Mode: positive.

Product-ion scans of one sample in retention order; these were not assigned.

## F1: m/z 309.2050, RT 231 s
309.204 Th, 100; 307.187 Th, 35; 293.211 Th, 20; 292.199 Th, 20; 291.196 Th, 87; 289.181 Th, 10
276.125 Th, 11; 275.198 Th, 12; 273.190 Th, 26; 223.133 Th, 18; 222.123 Th, 20; 209.156 Th, 19
207.107 Th, 15; 205.113 Th, 12; 203.117 Th, 12; 200.108 Th, 12; 193.126 Th, 10; 193.092 Th, 10
173.136 Th, 15; 167.104 Th, 10; 167.014 Th, 12; 165.087 Th, 16; 156.111 Th, 10; 155.083 Th, 11
145.102 Th, 12; 134.045 Th, 13; 125.094 Th, 12; 99.046 Th, 15

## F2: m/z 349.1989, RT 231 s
349.197 Th, 100; 347.184 Th, 3; 347.131 Th, 2; 333.195 Th, 3; 331.154 Th, 2; 309.108 Th, 2
293.133 Th, 3; 290.150 Th, 2; 282.191 Th, 2; 258.177 Th, 2; 251.161 Th, 3; 249.111 Th, 3
247.083 Th, 2; 241.105 Th, 2; 228.114 Th, 2; 221.151 Th, 2; 217.143 Th, 2; 217.063 Th, 2
197.134 Th, 2; 196.059 Th, 2; 190.124 Th, 2; 189.991 Th, 2; 189.125 Th, 2; 180.077 Th, 2
164.077 Th, 2; 145.047 Th, 3; 129.090 Th, 2; 97.063 Th, 2

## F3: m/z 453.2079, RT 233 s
453.210 Th, 39; 451.265 Th, 100; 451.198 Th, 9; 450.254 Th, 4; 437.250 Th, 4; 435.274 Th, 6
433.240 Th, 7; 417.233 Th, 4; 337.165 Th, 3; 335.187 Th, 16; 297.167 Th, 4; 279.165 Th, 6
265.153 Th, 4; 265.083 Th, 4; 263.175 Th, 4; 247.087 Th, 3; 223.122 Th, 5; 209.078 Th, 8
197.046 Th, 4; 191.107 Th, 5; 183.101 Th, 4; 156.132 Th, 4; 151.080 Th, 3; 137.096 Th, 5
133.102 Th, 3; 131.082 Th, 4; 124.043 Th, 3; 119.082 Th, 3

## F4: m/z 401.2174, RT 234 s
401.221 Th, 100; 399.309 Th, 12; 399.182 Th, 8; 383.217 Th, 10; 381.215 Th, 12; 367.243 Th, 8
365.199 Th, 12; 360.200 Th, 7; 346.217 Th, 9; 327.113 Th, 8; 307.142 Th, 9; 293.205 Th, 15
285.120 Th, 8; 245.135 Th, 9; 238.071 Th, 8; 229.090 Th, 7; 216.047 Th, 7; 213.113 Th, 12
189.113 Th, 8; 185.091 Th, 7; 183.068 Th, 8; 160.111 Th, 8; 157.106 Th, 7; 137.061 Th, 7
133.101 Th, 12; 125.097 Th, 12; 111.094 Th, 9; 97.103 Th, 17

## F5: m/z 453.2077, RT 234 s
453.210 Th, 97; 451.264 Th, 100; 450.345 Th, 6; 450.255 Th, 12; 433.258 Th, 15; 399.279 Th, 5
378.669 Th, 6; 377.193 Th, 13; 372.198 Th, 6; 336.182 Th, 7; 335.182 Th, 27; 309.164 Th, 18
277.134 Th, 5; 266.108 Th, 6; 265.109 Th, 7; 265.081 Th, 6; 252.131 Th, 5; 251.133 Th, 6
245.137 Th, 6; 243.078 Th, 5; 238.129 Th, 6; 206.106 Th, 6; 157.100 Th, 6; 151.073 Th, 8
147.065 Th, 5; 141.993 Th, 5; 137.095 Th, 10; 87.044 Th, 5

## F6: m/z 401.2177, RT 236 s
401.212 Th, 100; 399.313 Th, 15; 399.186 Th, 9; 393.125 Th, 6; 385.243 Th, 9; 384.237 Th, 7
383.245 Th, 9; 383.201 Th, 13; 347.227 Th, 12; 299.163 Th, 7; 293.212 Th, 12; 261.185 Th, 7
244.190 Th, 6; 227.132 Th, 9; 225.115 Th, 10; 213.111 Th, 11; 212.086 Th, 8; 193.124 Th, 12
193.076 Th, 8; 189.107 Th, 10; 167.111 Th, 7; 157.082 Th, 8; 149.093 Th, 8; 143.108 Th, 18
141.089 Th, 8; 139.109 Th, 9; 93.046 Th, 7; 79.054 Th, 8

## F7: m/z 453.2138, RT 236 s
453.210 Th, 100; 451.266 Th, 88; 450.729 Th, 4; 450.252 Th, 6; 436.274 Th, 3; 433.318 Th, 4
433.254 Th, 5; 417.308 Th, 4; 393.229 Th, 7; 354.013 Th, 3; 351.192 Th, 4; 334.215 Th, 4
328.187 Th, 5; 309.164 Th, 8; 290.139 Th, 3; 279.160 Th, 4; 265.105 Th, 4; 251.124 Th, 5
245.064 Th, 4; 235.118 Th, 3; 209.080 Th, 5; 199.097 Th, 7; 193.117 Th, 7; 179.108 Th, 4
167.109 Th, 3; 161.119 Th, 4; 114.107 Th, 4; 109.067 Th, 5

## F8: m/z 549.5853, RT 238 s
548.068 Th, 22; 547.349 Th, 44; 547.289 Th, 100; 547.236 Th, 39; 516.323 Th, 19; 458.098 Th, 19
457.176 Th, 25; 375.215 Th, 22; 351.217 Th, 30; 309.705 Th, 22; 307.882 Th, 26; 289.178 Th, 21
287.179 Th, 32; 279.189 Th, 22; 257.068 Th, 25; 239.151 Th, 32; 235.151 Th, 19; 229.157 Th, 20
221.142 Th, 19; 210.118 Th, 23; 191.132 Th, 20; 189.113 Th, 19; 179.120 Th, 20; 177.112 Th, 49
157.081 Th, 20; 133.085 Th, 41; 124.081 Th, 30; 89.059 Th, 34

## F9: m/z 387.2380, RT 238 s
387.233 Th, 100; 385.253 Th, 13; 385.203 Th, 7; 369.233 Th, 6; 369.194 Th, 10; 352.221 Th, 5
351.215 Th, 9; 345.181 Th, 10; 335.262 Th, 5; 333.233 Th, 7; 331.172 Th, 6; 321.078 Th, 5
311.208 Th, 6; 261.137 Th, 6; 253.168 Th, 8; 245.137 Th, 9; 227.123 Th, 8; 214.114 Th, 6
189.111 Th, 10; 179.107 Th, 8; 153.086 Th, 5; 143.111 Th, 10; 135.079 Th, 9; 127.127 Th, 5
125.099 Th, 9; 97.097 Th, 7; 95.047 Th, 6; 83.083 Th, 7

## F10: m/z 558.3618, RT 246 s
556.340 Th, 30; 555.318 Th, 37; 501.294 Th, 23; 463.259 Th, 26; 397.215 Th, 26; 385.185 Th, 24
343.184 Th, 23; 323.705 Th, 24; 314.665 Th, 36; 304.113 Th, 39; 250.146 Th, 31; 221.141 Th, 31
219.117 Th, 24; 213.113 Th, 26; 210.123 Th, 28; 177.115 Th, 41; 173.120 Th, 23; 173.095 Th, 29
166.089 Th, 29; 134.093 Th, 46; 133.086 Th, 100; 131.089 Th, 31; 131.065 Th, 31; 124.082 Th, 30
123.058 Th, 24; 102.068 Th, 37; 89.062 Th, 69; 87.041 Th, 33

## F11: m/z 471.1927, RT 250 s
471.190 Th, 100; 469.260 Th, 8; 469.186 Th, 9; 455.291 Th, 8; 455.228 Th, 13; 453.148 Th, 11
451.268 Th, 8; 419.282 Th, 8; 415.271 Th, 9; 402.218 Th, 8; 391.709 Th, 8; 374.919 Th, 10
363.220 Th, 8; 301.130 Th, 10; 297.187 Th, 8; 263.081 Th, 17; 245.137 Th, 13; 245.071 Th, 35
227.063 Th, 16; 214.147 Th, 10; 213.113 Th, 15; 175.071 Th, 9; 155.104 Th, 16; 135.077 Th, 14
133.089 Th, 9; 111.078 Th, 11; 102.069 Th, 9; 81.076 Th, 8

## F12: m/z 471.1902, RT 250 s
471.188 Th, 100; 469.364 Th, 10; 469.227 Th, 20; 468.281 Th, 15; 455.225 Th, 10; 437.288 Th, 17
319.102 Th, 30; 303.093 Th, 11; 301.096 Th, 25; 292.173 Th, 8; 288.138 Th, 8; 275.147 Th, 9
270.159 Th, 8; 263.081 Th, 32; 261.047 Th, 8; 245.130 Th, 9; 245.067 Th, 24; 227.061 Th, 9
213.109 Th, 12; 209.049 Th, 13; 195.104 Th, 9; 181.022 Th, 8; 165.130 Th, 11; 159.104 Th, 10
145.100 Th, 12; 143.110 Th, 12; 130.049 Th, 9; 121.065 Th, 9

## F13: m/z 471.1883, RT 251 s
471.192 Th, 100; 469.269 Th, 15; 469.238 Th, 12; 469.194 Th, 7; 468.258 Th, 10; 455.225 Th, 19
448.184 Th, 8; 437.283 Th, 8; 435.275 Th, 9; 415.171 Th, 9; 308.201 Th, 9; 302.099 Th, 8
301.095 Th, 19; 298.118 Th, 7; 266.135 Th, 8; 265.094 Th, 10; 263.085 Th, 14; 227.056 Th, 21
214.114 Th, 8; 213.081 Th, 8; 211.103 Th, 9; 209.123 Th, 8; 189.113 Th, 7; 181.109 Th, 10
158.093 Th, 9; 149.039 Th, 8; 130.081 Th, 8; 125.097 Th, 11

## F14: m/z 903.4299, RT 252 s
903.431 Th, 11; 901.519 Th, 15; 901.397 Th, 6; 885.837 Th, 6; 841.306 Th, 6; 577.307 Th, 9
576.322 Th, 6; 563.357 Th, 7; 520.290 Th, 6; 489.189 Th, 7; 478.224 Th, 6; 477.254 Th, 6
473.250 Th, 6; 473.197 Th, 15; 472.291 Th, 6; 472.189 Th, 10; 471.252 Th, 9; 471.192 Th, 100
471.120 Th, 6; 458.284 Th, 6; 455.214 Th, 6; 353.227 Th, 6; 319.107 Th, 6; 301.096 Th, 19
263.079 Th, 12; 261.076 Th, 7; 245.068 Th, 15; 235.174 Th, 6

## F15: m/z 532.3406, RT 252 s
530.272 Th, 73; 529.782 Th, 39; 529.320 Th, 100; 529.278 Th, 47; 515.339 Th, 37; 513.350 Th, 39
513.315 Th, 45; 513.272 Th, 39; 475.251 Th, 63; 472.258 Th, 46; 471.215 Th, 40; 449.236 Th, 47
441.189 Th, 46; 285.102 Th, 47; 281.098 Th, 39; 265.168 Th, 36; 261.136 Th, 38; 241.107 Th, 55
233.077 Th, 35; 212.094 Th, 38; 202.137 Th, 55; 183.079 Th, 34; 181.118 Th, 35; 166.091 Th, 87
125.111 Th, 35; 119.077 Th, 37; 102.065 Th, 41; 93.074 Th, 34

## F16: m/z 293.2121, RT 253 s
293.212 Th, 100; 291.199 Th, 11; 272.130 Th, 8; 245.140 Th, 8; 223.147 Th, 9; 223.101 Th, 7
209.116 Th, 7; 191.089 Th, 8; 189.143 Th, 7; 184.076 Th, 9; 177.122 Th, 8; 175.114 Th, 7
171.126 Th, 13; 168.115 Th, 9; 167.080 Th, 11; 157.051 Th, 8; 153.092 Th, 14; 149.088 Th, 7
139.114 Th, 9; 137.123 Th, 8; 135.082 Th, 8; 133.098 Th, 10; 124.088 Th, 7; 121.089 Th, 8
107.051 Th, 7; 95.050 Th, 8; 85.069 Th, 7; 83.086 Th, 8

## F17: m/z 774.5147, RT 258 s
771.378 Th, 15; 770.439 Th, 13; 448.294 Th, 14; 447.335 Th, 12; 447.294 Th, 61; 446.292 Th, 100
445.223 Th, 18; 353.246 Th, 41; 336.240 Th, 13; 335.239 Th, 19; 333.212 Th, 11; 329.230 Th, 15
325.249 Th, 19; 325.193 Th, 15; 323.149 Th, 17; 317.234 Th, 14; 311.220 Th, 12; 307.241 Th, 33
297.263 Th, 13; 293.208 Th, 16; 287.233 Th, 11; 253.157 Th, 21; 251.158 Th, 12; 229.143 Th, 12
220.127 Th, 15; 157.111 Th, 11; 133.034 Th, 11; 95.087 Th, 13

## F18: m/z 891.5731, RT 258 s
891.572 Th, 28; 888.442 Th, 8; 828.247 Th, 7; 786.436 Th, 9; 694.884 Th, 9; 684.412 Th, 7
563.324 Th, 13; 561.348 Th, 9; 561.232 Th, 8; 559.292 Th, 8; 453.270 Th, 8; 447.300 Th, 27
446.289 Th, 100; 440.238 Th, 7; 371.264 Th, 8; 354.251 Th, 11; 353.246 Th, 29; 335.238 Th, 16
325.253 Th, 14; 308.244 Th, 10; 307.241 Th, 10; 287.201 Th, 17; 283.095 Th, 8; 267.167 Th, 9
251.184 Th, 14; 229.189 Th, 7; 211.145 Th, 9; 197.133 Th, 9

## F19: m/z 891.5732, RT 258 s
891.576 Th, 15; 889.536 Th, 6; 888.506 Th, 8; 817.231 Th, 6; 625.076 Th, 6; 563.348 Th, 9
468.275 Th, 5; 465.267 Th, 6; 448.295 Th, 10; 447.294 Th, 26; 446.289 Th, 100; 445.247 Th, 6
428.276 Th, 6; 401.186 Th, 6; 371.264 Th, 5; 353.252 Th, 14; 335.242 Th, 14; 335.210 Th, 6
325.255 Th, 9; 319.149 Th, 6; 307.236 Th, 9; 291.162 Th, 6; 265.191 Th, 7; 243.175 Th, 6
237.116 Th, 8; 223.138 Th, 5; 209.134 Th, 8; 199.151 Th, 6

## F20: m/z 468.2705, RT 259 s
468.268 Th, 100; 466.271 Th, 19; 465.265 Th, 23; 455.270 Th, 10; 435.240 Th, 10; 433.292 Th, 12
411.239 Th, 13; 321.183 Th, 10; 307.235 Th, 10; 253.182 Th, 12; 249.112 Th, 13; 222.101 Th, 11
201.124 Th, 12; 200.089 Th, 11; 196.152 Th, 15; 189.138 Th, 9; 188.088 Th, 15; 173.096 Th, 18
151.151 Th, 9; 151.065 Th, 10; 147.117 Th, 16; 142.078 Th, 12; 137.095 Th, 13; 134.058 Th, 11
123.039 Th, 10; 119.087 Th, 9; 100.048 Th, 10; 89.055 Th, 13

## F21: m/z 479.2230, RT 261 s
479.224 Th, 100; 477.280 Th, 81; 477.198 Th, 15; 461.910 Th, 11; 459.271 Th, 12; 410.341 Th, 11
363.693 Th, 12; 351.221 Th, 14; 333.202 Th, 13; 321.204 Th, 14; 267.156 Th, 10; 232.118 Th, 11
231.805 Th, 9; 217.147 Th, 12; 207.142 Th, 10; 202.104 Th, 9; 198.054 Th, 11; 190.164 Th, 10
179.068 Th, 11; 177.108 Th, 9; 149.143 Th, 12; 147.114 Th, 9; 133.087 Th, 20; 108.068 Th, 12
105.068 Th, 9; 101.058 Th, 10; 99.077 Th, 11; 83.087 Th, 9

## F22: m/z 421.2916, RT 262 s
421.290 Th, 100; 419.281 Th, 70; 419.242 Th, 62; 404.286 Th, 13; 403.288 Th, 7; 403.241 Th, 13
402.226 Th, 8; 369.167 Th, 9; 364.218 Th, 7; 361.231 Th, 12; 349.689 Th, 7; 330.388 Th, 7
323.200 Th, 13; 315.205 Th, 7; 272.998 Th, 7; 267.160 Th, 7; 257.113 Th, 8; 220.117 Th, 7
191.102 Th, 12; 175.071 Th, 10; 171.084 Th, 9; 151.116 Th, 8; 143.104 Th, 7; 139.113 Th, 7
137.055 Th, 7; 133.103 Th, 7; 101.089 Th, 11; 85.069 Th, 7

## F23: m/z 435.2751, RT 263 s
435.269 Th, 100; 433.259 Th, 33; 433.222 Th, 12; 427.893 Th, 3; 418.264 Th, 4; 417.250 Th, 3
416.241 Th, 4; 415.249 Th, 3; 381.216 Th, 3; 380.280 Th, 3; 374.671 Th, 3; 353.672 Th, 3
335.183 Th, 5; 319.135 Th, 2; 291.129 Th, 4; 281.104 Th, 3; 276.162 Th, 3; 275.203 Th, 3
269.116 Th, 4; 259.165 Th, 3; 249.148 Th, 4; 249.117 Th, 3; 226.218 Th, 3; 181.131 Th, 3
179.135 Th, 3; 173.112 Th, 4; 169.092 Th, 3; 137.093 Th, 3

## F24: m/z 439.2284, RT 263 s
439.231 Th, 100; 437.290 Th, 10; 437.253 Th, 20; 437.206 Th, 10; 436.278 Th, 10; 425.746 Th, 4
422.686 Th, 4; 421.234 Th, 4; 419.281 Th, 6; 407.244 Th, 4; 351.203 Th, 4; 335.182 Th, 5
318.207 Th, 4; 312.131 Th, 8; 291.132 Th, 5; 277.216 Th, 4; 267.130 Th, 4; 265.194 Th, 4
249.153 Th, 5; 245.129 Th, 4; 233.141 Th, 7; 229.141 Th, 5; 184.100 Th, 4; 173.115 Th, 4
163.110 Th, 5; 145.103 Th, 10; 133.068 Th, 4; 131.006 Th, 4

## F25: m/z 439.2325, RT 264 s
439.229 Th, 100; 437.252 Th, 12; 437.218 Th, 10; 436.261 Th, 9; 421.249 Th, 5; 406.119 Th, 5
386.703 Th, 5; 378.238 Th, 5; 365.174 Th, 5; 350.238 Th, 5; 339.159 Th, 6; 328.170 Th, 7
327.157 Th, 5; 322.166 Th, 8; 320.247 Th, 5; 315.229 Th, 5; 312.131 Th, 15; 294.114 Th, 11
276.149 Th, 5; 267.098 Th, 5; 261.042 Th, 5; 250.115 Th, 5; 213.787 Th, 7; 213.153 Th, 5
199.097 Th, 5; 184.136 Th, 6; 155.108 Th, 7; 154.028 Th, 5

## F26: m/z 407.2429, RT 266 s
407.247 Th, 100; 405.239 Th, 56; 405.194 Th, 14; 389.247 Th, 12; 387.247 Th, 13; 387.197 Th, 10
383.173 Th, 11; 375.260 Th, 13; 373.276 Th, 11; 370.167 Th, 12; 369.168 Th, 11; 341.238 Th, 9
338.140 Th, 14; 301.133 Th, 9; 297.138 Th, 9; 289.106 Th, 9; 280.148 Th, 10; 263.083 Th, 11
241.087 Th, 11; 217.140 Th, 9; 187.078 Th, 11; 171.127 Th, 11; 169.096 Th, 11; 161.100 Th, 9
159.001 Th, 10; 156.101 Th, 9; 135.081 Th, 10; 121.044 Th, 10

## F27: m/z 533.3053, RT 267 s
533.306 Th, 100; 531.368 Th, 16; 531.287 Th, 61; 530.351 Th, 11; 525.294 Th, 13; 517.313 Th, 18
515.293 Th, 14; 512.344 Th, 20; 475.269 Th, 17; 447.240 Th, 13; 419.240 Th, 20; 407.736 Th, 14
373.181 Th, 19; 369.124 Th, 11; 364.165 Th, 12; 355.226 Th, 11; 345.196 Th, 13; 342.089 Th, 12
335.177 Th, 11; 329.191 Th, 12; 295.132 Th, 11; 266.100 Th, 12; 263.177 Th, 11; 227.131 Th, 17
193.127 Th, 17; 173.126 Th, 13; 161.094 Th, 15; 99.045 Th, 14

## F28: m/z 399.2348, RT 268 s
399.237 Th, 100; 397.175 Th, 9; 383.199 Th, 8; 380.207 Th, 7; 379.255 Th, 13; 379.218 Th, 10
370.154 Th, 8; 321.175 Th, 7; 318.094 Th, 7; 288.107 Th, 8; 273.108 Th, 8; 227.133 Th, 16
211.129 Th, 13; 211.098 Th, 11; 201.092 Th, 8; 192.108 Th, 7; 189.111 Th, 17; 183.139 Th, 12
168.114 Th, 8; 158.065 Th, 7; 151.116 Th, 7; 148.125 Th, 10; 125.097 Th, 14; 113.093 Th, 7
104.075 Th, 7; 103.044 Th, 7; 99.039 Th, 7; 81.072 Th, 7

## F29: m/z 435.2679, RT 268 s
435.273 Th, 100; 433.258 Th, 33; 433.215 Th, 10; 418.259 Th, 3; 417.249 Th, 4; 400.245 Th, 5
399.258 Th, 3; 377.181 Th, 3; 350.170 Th, 3; 320.197 Th, 3; 319.184 Th, 4; 295.182 Th, 3
248.206 Th, 3; 247.134 Th, 5; 246.150 Th, 3; 229.143 Th, 7; 227.126 Th, 10; 209.163 Th, 4
205.203 Th, 3; 192.098 Th, 3; 189.122 Th, 4; 183.113 Th, 3; 167.006 Th, 3; 165.088 Th, 3
149.142 Th, 3; 149.054 Th, 3; 139.072 Th, 3; 98.067 Th, 3

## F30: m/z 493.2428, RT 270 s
493.242 Th, 100; 491.292 Th, 60; 491.258 Th, 47; 490.280 Th, 21; 476.269 Th, 8; 473.288 Th, 10
457.286 Th, 9; 394.351 Th, 9; 389.204 Th, 8; 345.196 Th, 11; 323.156 Th, 8; 317.174 Th, 10
306.121 Th, 8; 305.138 Th, 16; 281.132 Th, 8; 267.117 Th, 15; 263.162 Th, 9; 259.132 Th, 8
254.145 Th, 11; 249.108 Th, 18; 245.159 Th, 9; 217.863 Th, 9; 212.997 Th, 8; 209.161 Th, 12
167.106 Th, 9; 143.108 Th, 11; 133.084 Th, 14; 95.079 Th, 8
